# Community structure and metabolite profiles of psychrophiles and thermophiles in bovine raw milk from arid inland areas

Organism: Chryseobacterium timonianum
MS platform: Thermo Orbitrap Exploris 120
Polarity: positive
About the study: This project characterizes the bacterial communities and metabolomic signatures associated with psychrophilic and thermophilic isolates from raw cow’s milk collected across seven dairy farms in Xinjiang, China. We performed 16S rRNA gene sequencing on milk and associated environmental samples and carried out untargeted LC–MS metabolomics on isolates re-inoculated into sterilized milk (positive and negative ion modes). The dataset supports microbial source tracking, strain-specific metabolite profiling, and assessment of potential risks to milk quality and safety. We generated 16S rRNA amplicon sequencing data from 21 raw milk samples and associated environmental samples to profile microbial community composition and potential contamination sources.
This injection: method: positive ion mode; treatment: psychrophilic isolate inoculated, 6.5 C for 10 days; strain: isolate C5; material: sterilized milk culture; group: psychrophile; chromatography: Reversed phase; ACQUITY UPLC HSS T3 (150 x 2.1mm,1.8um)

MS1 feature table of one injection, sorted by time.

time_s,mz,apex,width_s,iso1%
401,540.1443,1.0e5,6,-
401,479.2697,4.5e5,6,39
401,413.2331,2.1e5,3,-
401,577.3378,1.7e5,3,-
401,629.3855,1.7e5,5,-
401,437.3429,1.6e5,8,-
401,605.4067,1.4e5,9,-
401,950.5746,1.4e5,16,-
401,474.3137,1.3e5,3,-
402,717.5256,4.4e5,41,-
402,502.3458,3.8e5,5,40
402,507.8687,3.6e5,16,59
402,410.4369,2.1e5,3,-
402,613.0956,1.8e5,3,-
402,850.8249,1.6e5,7,-
402,527.9067,1.5e5,2,-
402,668.9690,1.3e5,3,-
402,788.6734,1.2e5,2,-
402,722.4798,1.2e5,10,-
402,715.4301,1.1e5,3,-
402,359.2415,1.1e5,1,-
402,540.4486,1.0e5,5,-
402,602.9295,3.8e5,26,77
402,551.3001,3.4e5,3,28
402,852.2087,2.2e5,4,-
402,255.2327,1.8e5,3,-
402,492.3675,1.7e5,4,-
402,410.2055,1.3e5,2,-
402,852.4082,1.3e5,3,-
402,791.0744,1.0e5,5,-
402,369.3525,9.7e4,3,-
402,535.4336,9.5e4,3,-
402,123.9647,1.5e5,23,-
402,421.7338,1.1e5,3,-
402,267.2521,1.1e5,3,-
403,129.0186,2.6e5,2,-
403,223.0643,1.6e5,4,-
403,676.9800,1.1e5,1,-
403,297.0833,3.8e5,2,-
403,559.3436,3.6e5,3,43
403,395.2228,2.5e5,3,-
403,583.3939,1.8e5,6,-
403,355.0711,1.3e5,12,-
403,605.9089,1.3e5,3,-
403,953.5426,1.2e5,13,-
403,759.4270,1.1e5,3,-
403,145.9859,1.1e5,20,-
403,230.1405,1.1e5,5,-
403,578.7381,1.1e5,3,-
403,279.2325,3.3e5,8,-
403,371.1023,2.7e5,2,-
403,564.4229,2.6e5,5,-
403,520.1412,2.3e5,25,42
403,389.1130,2.3e5,3,-
403,566.9006,1.9e5,7,-
403,443.3355,1.7e5,8,-
403,856.5049,1.4e5,4,-
403,287.1497,1.3e5,2,-
403,891.6979,1.2e5,5,-
403,581.9195,1.1e5,3,-
403,244.2067,1.1e5,2,-
403,199.1810,1.0e5,3,-
403,193.1592,9.9e4,1,-
403,155.9941,9.5e4,2,-
403,600.4499,3.4e5,22,-
403,297.2432,3.0e5,8,-
403,612.4834,2.1e5,1,-
403,810.6020,1.9e5,36,-
403,720.5038,1.8e5,18,-
403,405.3526,1.6e5,3,-
403,740.0397,1.3e5,4,-
403,123.0920,1.2e5,3,-
404,376.3222,3.1e5,2,-
404,441.3745,2.7e5,2,-
404,313.3669,2.5e5,7,-
404,847.2192,2.1e5,4,-
404,457.2235,1.9e5,7,-
404,315.2691,1.5e5,2,-
404,401.2199,1.4e5,8,-
404,512.4170,1.4e5,10,-
404,787.5384,1.4e5,11,-
404,698.9910,1.3e5,3,-
404,131.5338,1.3e5,3,-
404,579.4419,1.2e5,5,-
404,439.2131,4.0e5,11,-
404,622.4658,3.4e5,17,-
404,368.2231,3.0e5,3,-
404,852.6073,2.3e5,1,-
404,808.5840,1.4e5,6,-
404,498.2501,1.4e5,3,-
404,908.5409,1.3e5,4,-
404,546.3435,1.1e5,3,-
404,271.2277,1.1e5,3,-
404,783.5746,4.4e5,65,-
404,847.0182,2.0e5,10,-
404,762.5991,1.4e5,7,-
404,857.7203,1.3e5,3,-
404,473.3643,1.3e5,2,-
404,215.1260,1.2e5,1,-
404,851.5518,1.1e5,3,-
405,441.2286,2.6e5,4,-
405,177.1642,1.7e5,3,-
405,790.6298,1.6e5,46,-
405,915.7857,1.1e5,4,-
405,248.1483,2.9e5,3,-
405,851.2151,2.5e5,6,-
405,536.3594,2.1e5,5,-
405,907.5368,1.8e5,22,-
405,114.0665,1.4e5,14,-
405,188.0010,1.2e5,3,-
405,731.5415,1.0e5,1,-
405,346.2752,4.0e5,2,-
405,787.6058,3.4e5,55,-
405,614.1836,2.0e5,8,-
405,483.3777,1.7e5,10,-
405,720.5621,1.6e5,31,-
405,623.4696,1.3e5,5,-
405,393.2061,1.3e5,3,-
405,832.5480,1.1e5,3,-
405,802.6280,2.1e5,30,-
405,339.3018,2.0e5,4,-
405,209.0701,1.9e5,3,-
405,262.2173,1.7e5,2,-
405,788.6733,1.4e5,2,-
405,802.6893,1.2e5,4,-
406,674.4830,4.1e5,16,-
406,274.0533,3.7e5,3,-
406,261.9805,3.6e5,3,-
406,728.5681,3.3e5,14,51
406,518.7808,2.9e5,3,-
406,269.2484,2.8e5,3,-
406,593.8953,2.8e5,4,76
406,100.1737,2.7e5,6,-
406,420.0884,2.6e5,3,-
406,498.2684,2.4e5,3,-
406,656.6198,2.4e5,21,44
406,346.1981,2.2e5,2,-
406,784.5819,2.1e5,7,-
406,263.2377,2.1e5,6,-
406,244.2067,1.9e5,2,-
406,163.0394,1.6e5,4,-
406,223.0971,1.4e5,1,-
406,793.0489,1.4e5,4,103
406,584.4750,1.2e5,3,-
406,396.3715,1.2e5,4,-
406,337.2748,1.1e5,3,-
406,147.1173,4.5e5,3,-
406,445.1961,3.5e5,2,-
406,303.0073,3.5e5,3,-
406,228.5833,3.0e5,1,-
406,725.3855,2.0e5,12,-
406,121.0287,1.9e5,1,-
406,301.1419,1.9e5,4,-
406,704.5222,1.7e5,8,-
406,542.4092,1.7e5,3,102
406,851.0204,1.6e5,2,-
406,778.3583,1.5e5,3,-
406,948.7228,1.4e5,6,-
406,437.1963,1.4e5,6,-
406,612.7608,1.3e5,7,-
406,537.5365,1.2e5,1,-
406,496.4222,1.1e5,2,-
406,678.4538,1.0e5,3,-
406,359.0700,3.9e5,3,-
406,789.6211,3.1e5,50,-
406,190.0504,2.4e5,3,-
406,299.2783,2.4e5,6,-
406,674.4313,2.3e5,3,-
406,341.3618,2.1e5,13,-
406,848.0122,2.1e5,6,-
406,379.0848,1.9e5,2,-
406,217.9905,1.4e5,2,-
407,451.2977,2.2e5,4,-
407,200.5519,2.2e5,3,-
407,340.3947,2.1e5,13,-
407,730.5395,2.0e5,19,-
407,305.1220,2.0e5,2,-
407,613.3910,1.9e5,8,-
407,207.0722,1.9e5,1,-
407,519.2812,1.6e5,5,-
407,243.1751,1.4e5,2,-
407,172.9568,2.3e5,16,-
407,571.3269,2.0e5,2,-
407,158.1543,1.6e5,13,-
407,782.6462,1.6e5,5,-
407,703.5100,1.3e5,2,-
408,152.0071,3.4e5,4,-
408,601.5194,1.4e5,3,-
408,544.8876,1.2e5,2,-
408,850.2227,3.3e5,8,-
408,751.4025,1.5e5,1,-
408,130.0502,1.3e5,2,-
408,561.3802,1.2e5,2,-
408,526.2815,3.5e5,3,-
408,720.0022,2.6e5,25,-
408,814.6350,2.0e5,16,-
408,758.6041,1.7e5,13,-
408,861.8318,1.7e5,6,-
408,409.3843,1.5e5,26,-
408,852.2099,1.3e5,2,-
408,815.5603,1.3e5,3,-
408,363.6983,2.1e5,20,-
408,111.5205,1.6e5,12,-
408,513.4431,1.6e5,5,-
408,512.4168,1.5e5,3,-
409,262.2537,2.5e5,6,-
409,816.6502,2.0e5,42,-
409,576.3704,2.3e5,3,-
409,398.3872,1.7e5,26,-
409,546.4895,1.6e5,21,-
409,565.0574,1.4e5,3,-
409,343.1489,3.0e5,5,-
409,600.5084,2.3e5,20,-
409,880.7499,1.6e5,3,-
409,702.5060,1.5e5,5,-
409,832.5469,1.3e5,4,-
409,658.5115,1.2e5,4,-
409,764.6108,1.2e5,4,-
410,545.3409,3.0e5,13,-
410,587.2077,2.8e5,3,97
410,862.0322,2.3e5,4,-
410,718.0261,1.9e5,20,-
410,666.5074,1.8e5,18,-
410,617.4606,1.5e5,3,-
410,474.3264,1.5e5,2,-
410,863.4274,1.3e5,3,-
410,699.4923,3.5e5,47,-
410,768.5583,3.1e5,32,-
410,862.8249,2.7e5,3,-
410,111.5219,2.2e5,8,-
410,781.7637,2.0e5,4,-
410,963.5898,1.7e5,7,-
410,763.5576,1.6e5,5,-
410,488.3313,1.6e5,3,-
410,522.8744,1.4e5,1,-
410,937.5099,1.2e5,1,-
410,385.7252,1.1e5,4,-
410,338.3293,9.8e4,3,-
410,407.3684,4.0e5,5,-
410,425.3793,3.6e5,6,-
410,321.1675,2.0e5,3,-
410,788.6730,2.0e5,5,-
410,857.7200,1.7e5,9,-
410,123.0920,1.3e5,4,-
410,908.5396,1.2e5,2,-
410,359.2416,1.1e5,3,-
410,519.1403,3.7e5,37,-
410,303.1814,2.2e5,3,-
410,569.9250,1.8e5,12,-
410,383.7101,1.3e5,3,-
411,325.3306,3.2e5,10,-
411,695.5109,3.0e5,12,103
411,843.8145,2.4e5,6,-
411,847.4215,2.3e5,3,-
411,376.2046,2.1e5,8,-
411,583.8956,1.7e5,4,-
411,864.2161,1.5e5,1,-
411,111.9686,1.5e5,17,-
411,116.0709,1.3e5,4,-
411,349.2746,3.2e5,5,-
411,421.2495,2.2e5,7,-
411,443.3897,2.1e5,5,-
411,744.5552,2.1e5,41,-
411,408.3707,2.0e5,9,-
411,605.9085,1.4e5,2,-
411,266.2485,1.3e5,3,-
411,668.1792,2.0e5,8,-
411,278.2485,1.9e5,2,-
411,354.4104,1.8e5,7,-
411,475.8333,1.7e5,8,-
411,721.4741,1.6e5,13,-
411,808.5848,1.5e5,3,-
411,444.3248,1.5e5,2,-
411,614.4502,1.5e5,2,-
411,739.5385,1.5e5,3,-
411,509.5864,1.3e5,2,-
411,213.1141,1.3e5,2,-
411,496.4222,1.2e5,3,-
411,850.5472,1.1e5,3,-
412,578.4389,4.0e5,20,-
412,396.2205,3.7e5,2,-
412,399.2670,3.5e5,5,-
412,485.8557,2.8e5,32,-
412,878.6984,2.4e5,22,-
412,424.2496,2.2e5,3,-
412,850.0259,1.9e5,2,-
412,145.9859,1.8e5,7,-
412,343.2120,1.7e5,3,-
412,137.9878,1.6e5,8,-
412,483.3773,1.5e5,5,-
412,884.5460,1.5e5,3,-
412,375.1214,1.4e5,1,-
412,621.7121,1.2e5,2,-
412,742.0157,1.2e5,5,-
412,100.1737,2.9e5,36,-
412,570.4241,2.3e5,3,-
412,152.9953,2.2e5,23,-
412,676.9710,2.1e5,7,-
412,104.1072,2.0e5,14,-
412,598.0854,1.9e5,3,-
412,177.1642,1.9e5,7,-
412,535.4332,1.4e5,7,-
412,526.3967,1.4e5,4,-
412,997.7728,1.4e5,12,-
412,782.7554,1.4e5,3,-
412,114.0665,1.2e5,3,-
412,355.2278,2.0e5,2,-
412,539.1660,2.0e5,22,-
412,713.5198,1.7e5,2,-
412,205.1956,1.6e5,2,-
412,633.5082,1.3e5,3,-
412,409.2024,2.7e5,12,-
412,527.4032,1.8e5,3,-
412,421.7336,1.8e5,8,-
412,508.3701,1.5e5,5,-
412,487.3616,1.4e5,5,-
413,697.9892,3.7e5,30,-
413,636.4855,2.9e5,3,-
413,131.9746,2.0e5,22,-
413,540.4484,1.5e5,7,-
413,138.9956,1.4e5,6,-
413,762.5990,1.3e5,4,-
413,700.6468,1.2e5,3,-
413,718.5391,4.4e5,46,-
413,406.2388,2.5e5,3,-
413,843.6142,2.3e5,3,-
413,474.3264,2.0e5,2,-
413,488.3315,1.9e5,6,-
413,612.5069,1.8e5,19,-
413,406.3304,1.6e5,13,-
413,775.4220,1.5e5,4,-
413,781.9653,1.3e5,4,-
413,617.3100,3.0e5,5,-
413,374.3061,2.8e5,2,-
413,111.5218,2.6e5,3,-
413,837.7038,2.4e5,23,-
413,848.4111,2.3e5,2,-
413,858.8290,1.9e5,4,-
413,749.5251,1.6e5,4,-
413,371.1023,1.4e5,8,-
413,480.5151,1.3e5,3,-
414,475.3309,2.8e5,8,-
414,852.0125,2.7e5,3,68
414,616.5030,2.3e5,18,-
414,355.0711,1.9e5,8,-
414,678.4534,1.8e5,7,-
414,100.2852,1.7e5,28,-
414,683.6396,1.6e5,6,-
414,327.2535,1.6e5,1,-
414,698.9874,1.5e5,7,-
414,862.4338,1.3e5,2,-
414,704.5222,1.0e5,2,-
414,330.3011,2.9e5,2,-
414,600.9538,2.4e5,7,-
414,457.3514,1.4e5,3,-
414,670.6352,1.3e5,3,-
414,850.8254,2.4e5,5,-
414,155.1070,2.1e5,3,-
414,109.1014,2.0e5,4,-
414,594.1600,2.0e5,21,-
414,654.9558,2.0e5,4,-
414,427.2127,1.7e5,3,-
414,152.1073,1.5e5,1,-
414,172.9568,1.4e5,2,-
414,487.3615,1.3e5,1,-
414,536.4377,1.2e5,3,-
414,561.1126,3.8e5,2,57
414,407.2229,3.6e5,9,-
414,521.1188,3.1e5,3,-
414,851.0206,2.8e5,6,-
414,953.5422,2.6e5,14,-
414,539.1295,2.5e5,2,-
414,844.6040,2.2e5,4,-
414,763.5572,1.7e5,7,-
414,332.7344,1.7e5,5,-
414,598.4201,1.6e5,8,-
414,594.6840,1.6e5,6,-
414,138.9956,1.5e5,4,-
414,617.9343,1.3e5,2,-
415,135.0807,3.0e5,3,-
415,654.6052,2.2e5,26,-
415,861.8314,2.1e5,3,-
415,737.5476,1.7e5,10,-
415,125.0964,1.7e5,2,-
415,257.2675,1.4e5,7,-
415,337.2747,1.2e5,2,-
415,492.2945,4.3e5,3,-
415,131.5338,2.6e5,13,-
415,111.5207,2.0e5,5,-
415,569.9248,1.7e5,2,-
415,278.2485,1.6e5,1,-
415,740.5232,1.3e5,3,-
415,633.5088,1.3e5,3,-
415,843.4134,2.2e5,3,-
415,791.0741,1.4e5,2,-
415,431.1851,1.2e5,2,-
416,518.1638,1.9e5,2,-
416,832.5473,1.2e5,3,-
416,219.1749,2.3e5,6,-
416,656.4404,2.2e5,5,-
